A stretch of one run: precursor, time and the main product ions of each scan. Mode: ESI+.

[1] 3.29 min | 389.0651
	195.0358 , 100
	116.9680 , 29
	371.0515 , 17
	329.2432 , 13
	389.0607 , 7
	134.9783 , 4

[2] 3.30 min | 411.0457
	217.0163 , 100
	411.0427 , 17
	351.3087 , 15
	195.0353 , 5
	235.0283 , 3

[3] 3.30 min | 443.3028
	323.2260 , 100
	383.2498 , 22
	341.2345 , 20
	309.2096 , 17
	327.2230 , 4
	327.2141 , 4

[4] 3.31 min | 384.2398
	384.2372 , 100
	324.2283 , 49
	342.2408 , 17
	367.2690 , 16
	367.2818 , 14
	323.2280 , 7
	175.1335 , 5
	117.0925 , 5
	343.2035 , 4
	59.0627 , 3
	149.0217 , 2

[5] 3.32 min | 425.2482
	343.1927 , 100
	324.2272 , 93
	384.2196 , 70
	323.2301 , 31
	361.2011 , 21
	187.0053 , 19
	402.2233 , 13
	172.9893 , 12
	158.9762 , 12
	183.0427 , 11
	239.1106 , 10
	425.2443 , 10
	215.0340 , 9
	367.2707 , 9

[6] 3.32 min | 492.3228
	363.1723 , 100
	475.2927 , 86
	419.2395 , 44
	251.0456 , 35
	307.1078 , 24
	411.1006 , 16
	457.3276 , 15
	475.3253 , 10
	419.2159 , 9
	100.1098 , 3
	195.0362 , 3

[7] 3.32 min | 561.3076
	217.0176 , 100
	367.2913 , 8
	367.2713 , 7
	501.2881 , 7
	543.4819 , 5

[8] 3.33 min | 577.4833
	517.2540 , 100
	577.4750 , 64
	559.4726 , 33
	232.9858 , 21
	536.2368 , 19
	293.0048 , 7
	554.2444 , 6
	195.0411 , 6
	535.2467 , 5
	560.2984 , 5
	517.2206 , 5
	405.3795 , 5
	419.3888 , 4
	449.3641 , 4

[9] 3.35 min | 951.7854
	667.5165 , 100
	607.4932 , 21
	951.7852 , 12
	323.2220 , 7
	891.7615 , 7
	341.2362 , 5
	891.7953 , 5
	309.2102 , 4

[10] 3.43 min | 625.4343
	625.4299 , 100
	521.2012 , 12
	237.0845 , 8
	195.0380 , 6
	431.1201 , 4
	565.2405 , 4
	589.3916 , 2
	565.2216 , 2
	431.1046 , 2
	609.0766 , 2
	590.5194 , 2
	565.3290 , 2
	486.9756 , 2
	565.1562 , 1

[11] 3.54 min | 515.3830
	515.3892 , 100
	195.0391 , 17
	59.0620 , 12
	455.0064 , 11
	237.0797 , 2

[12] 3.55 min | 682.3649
	682.3675 , 100
	637.3433 , 37
	665.3306 , 12
	637.3035 , 10
	665.3533 , 9
	608.2648 , 7
	581.2875 , 3
	353.1936 , 3
	119.0880 , 3
	59.0592 , 2
	307.1248 , 2
	133.0663 , 2
	195.0320 , 1

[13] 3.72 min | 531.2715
	531.2710 , 100
	119.0840 , 38
	133.0659 , 29
	351.2617 , 11
	119.0970 , 7
	243.0956 , 7
	411.1841 , 6
	390.9764 , 6
	69.0409 , 5
	257.2672 , 2

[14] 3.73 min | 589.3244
	589.3245 , 100
	59.0646 , 13
	195.0359 , 6
	491.1173 , 6
	395.0670 , 3
	413.2687 , 1
	58.8879 , 1

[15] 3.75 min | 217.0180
	217.0179 , 100
	155.0708 , 20
	173.0793 , 13
	175.9862 , 8
	111.0438 , 7
	199.0963 , 7
	98.9764 , 6
	83.0508 , 6
	133.9755 , 5
	129.0574 , 4
	157.9792 , 3
	157.9713 , 3
	158.0154 , 3
	115.9652 , 3

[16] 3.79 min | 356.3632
	59.0629 , 100
	356.3660 , 41
	253.1418 , 14
	339.3401 , 9
	298.3118 , 8
	249.1868 , 5
	339.2930 , 4
	339.2403 , 3
	227.1274 , 3
	296.1938 , 3
	268.0061 , 3

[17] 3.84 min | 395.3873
	378.2494 , 100
	274.9359 , 87
	324.2132 , 34
	314.9836 , 27
	195.0334 , 20
	378.3292 , 17
	249.1864 , 16
	149.0196 , 15
	59.0628 , 14
	312.9704 , 12
	195.1244 , 10
	375.0053 , 10
	360.2661 , 10
	360.2313 , 10

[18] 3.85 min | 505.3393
	195.0353 , 100
	59.0658 , 60
	488.2836 , 46
	89.0633 , 15
	133.0667 , 12
	444.9778 , 11

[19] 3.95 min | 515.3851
	515.3887 , 100
	59.0640 , 20
	412.9639 , 15
	455.0056 , 8
	195.0333 , 7
	352.9956 , 5
	95.0844 , 4
	237.0839 , 4

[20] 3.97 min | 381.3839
	381.3821 , 100
	364.2610 , 38
	195.0336 , 30
	172.9445 , 28
	260.9545 , 24
	320.9722 , 20
	214.9645 , 17
	364.3390 , 16
	200.9753 , 15
	240.9950 , 14
	232.9892 , 10
	216.9284 , 10
	336.3341 , 10
	295.0193 , 9

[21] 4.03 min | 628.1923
	371.1007 , 100
	355.0684 , 80
	628.1896 , 46
	445.1183 , 25
	223.0627 , 23
	429.0867 , 19
	281.0506 , 18
	341.0173 , 16
	266.9982 , 15
	297.0833 , 7
	207.0306 , 5
	611.1711 , 5
	593.1478 , 4
	389.1019 , 3

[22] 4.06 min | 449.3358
	449.3367 , 100
	59.0631 , 88
	195.0417 , 3
	359.2797 , 3
	116.9653 , 3
	255.0010 , 3

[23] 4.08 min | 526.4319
	526.4302 , 100
	327.1996 , 40
	509.4043 , 11
	133.0859 , 8
	89.0629 , 4
	283.1785 , 4
	177.1108 , 4
	195.0405 , 3
	101.0626 , 3
	422.1867 , 3
	509.4338 , 3
	227.2023 , 3
	405.9621 , 3
	87.0466 , 2

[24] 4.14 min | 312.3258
	312.3258 , 100
	118.0869 , 12
	295.1922 , 5
	295.2158 , 1
	175.1125 , 1
	221.1164 , 1
	277.2025 , 1
	193.1244 , 1
	57.0740 , 1
	130.1250 , 1
	173.1348 , 1

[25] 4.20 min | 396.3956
	59.0629 , 100
	149.0233 , 72
	396.3942 , 40
	379.2104 , 33
	101.0604 , 16
	249.0742 , 9
	261.1471 , 8
	379.2908 , 4
	113.1321 , 4
	57.0725 , 3

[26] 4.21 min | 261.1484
	98.9765 , 100
	158.9977 , 36
	99.9792 , 31
	159.9977 , 23
	140.0015 , 20
	159.9725 , 19
	141.0096 , 15
	226.1745 , 12
	159.0274 , 9
	54.9882 , 8
	201.0211 , 8
	201.0491 , 8
	201.1526 , 8
	184.1199 , 6

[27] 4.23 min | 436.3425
	436.3384 , 100
	149.0235 , 61
	391.2832 , 56
	167.0312 , 15
	279.1629 , 9
	261.1495 , 8
	419.3070 , 7
	419.3648 , 5
	113.1329 , 5
	391.3121 , 4
	376.2865 , 4
	394.3092 , 3
	383.3281 , 3
	315.9738 , 3

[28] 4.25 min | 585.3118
	195.0360 , 100
	116.9687 , 10
	299.1399 , 6
	465.3441 , 3

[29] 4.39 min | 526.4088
	177.0905 , 100
	327.1931 , 52
	509.4031 , 15
	133.0645 , 14
	133.0833 , 9
	89.0603 , 3
	177.1125 , 3

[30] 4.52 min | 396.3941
	59.0629 , 100
	149.0236 , 43
	396.3952 , 39
	379.2108 , 24
	101.0592 , 8
	249.0754 , 5
	261.1502 , 5
	113.1315 , 4
	379.2588 , 3

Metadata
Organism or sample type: Homo sapiens
Treatment: before aromatase inhibitor therapy
Method: positive mode
Material: serum
Clinical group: no significant arthralgia, stayed on therapy
Time: baseline
Data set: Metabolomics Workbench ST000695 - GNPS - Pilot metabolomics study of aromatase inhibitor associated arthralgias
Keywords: Metabolomics Workbench, ST000695, MS analysis
Repository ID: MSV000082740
